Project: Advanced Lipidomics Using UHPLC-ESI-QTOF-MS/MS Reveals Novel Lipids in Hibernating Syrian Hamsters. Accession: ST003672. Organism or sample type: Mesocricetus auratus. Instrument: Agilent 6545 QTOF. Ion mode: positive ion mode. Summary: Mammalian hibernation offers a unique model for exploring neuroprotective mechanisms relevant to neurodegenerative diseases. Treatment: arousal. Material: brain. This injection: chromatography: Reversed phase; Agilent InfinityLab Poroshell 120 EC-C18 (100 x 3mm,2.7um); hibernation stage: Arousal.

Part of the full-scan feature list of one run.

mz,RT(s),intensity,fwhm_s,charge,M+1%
880.717,797,2.1e4,5,1,65
863.690,797,8.1e3,5,1,69
885.672,797,8.0e3,5,1,68
833.734,797,5.2e3,12,1,61
859.749,799,3.9e3,12,1,63
925.781,800,4.5e3,15,1,62
795.718,802,4.9e3,14,1,48
991.828,802,4.2e3,11,1,71
821.734,805,4.7e3,13,1,56
847.749,808,5.6e3,14,1,61
809.734,815,1.5e4,9,1,54
768.707,815,5.9e3,10,1,53
835.750,817,9.5e3,10,1,58
794.723,817,3.9e3,9,-,-
939.802,819,8.3e3,21,1,69
861.765,820,1.1e4,12,1,59
820.739,820,4.1e3,12,-,-
887.781,822,5.2e3,13,1,62
124.112,822,4.9e3,383,-,-
823.750,828,1.4e4,14,1,52
782.723,828,5.6e3,13,1,55
849.765,831,8.8e3,13,1,55
875.780,833,8.2e3,11,1,56
967.828,834,4.4e3,12,1,66
213.009,838,8.0e3,351,1,6
837.765,842,3.1e4,9,1,53
796.738,843,1.1e4,9,1,53
801.693,843,4.3e3,10,1,62
817.667,843,3.8e3,10,1,55
941.827,844,1.2e4,7,1,64
915.812,844,7.1e3,12,1,58
863.781,846,1.3e4,11,1,54
889.796,846,9.5e3,13,1,63
822.754,846,4.3e3,11,-,-
810.754,857,8.1e3,15,1,56
878.800,857,4.1e3,15,-,-
851.781,858,2.0e4,15,1,58
877.796,860,6.1e3,16,-,-
943.844,873,2.4e4,7,1,65
902.817,873,5.1e3,7,-,-
917.828,874,1.3e4,10,1,57
865.797,875,4.3e4,9,1,55
824.769,875,1.3e4,9,1,60
891.812,875,1.0e4,10,1,63
845.699,875,4.6e3,10,1,57
829.725,876,5.4e3,9,1,52
402.357,887,7.6e3,430,-,-
138.128,892,6.5e3,389,-,-
879.812,895,8.4e3,18,1,61
198.185,909,3.7e3,394,-,-
945.859,912,4.1e3,11,1,65
919.843,913,4.7e3,10,1,62
852.801,914,6.0e3,9,1,62
893.828,915,1.8e4,9,1,60
170.154,922,1.5e4,388,-,-
105.029,923,4.2e3,352,-,-
921.859,961,1.8e4,9,1,59
880.832,961,6.7e3,9,1,67
125.107,969,3.2e4,500,-,-
505.386,975,3.9e3,422,-,-
284.331,990,3.9e3,426,-,-
304.300,1003,1.1e4,495,-,-
949.891,1016,2.1e4,10,1,65
908.864,1016,6.8e3,10,1,68
153.139,1029,5.0e3,430,1,14
110.096,1049,8.9e3,386,-,-
116.144,1052,6.3e3,384,-,-
139.123,1056,1.6e4,491,-,-
130.159,1061,9.8e3,418,-,-
111.092,1068,2.2e4,501,-,-
184.170,1068,4.0e3,397,-,-
241.003,1077,1.3e4,352,-,-
104.992,1077,6.2e3,362,-,-
268.998,1078,1.0e4,315,-,-
102.128,1079,8.5e4,389,1,7
164.921,1082,6.6e3,6,-,-
108.904,1082,4.3e3,7,-,-
106.905,1083,3.8e3,8,-,-
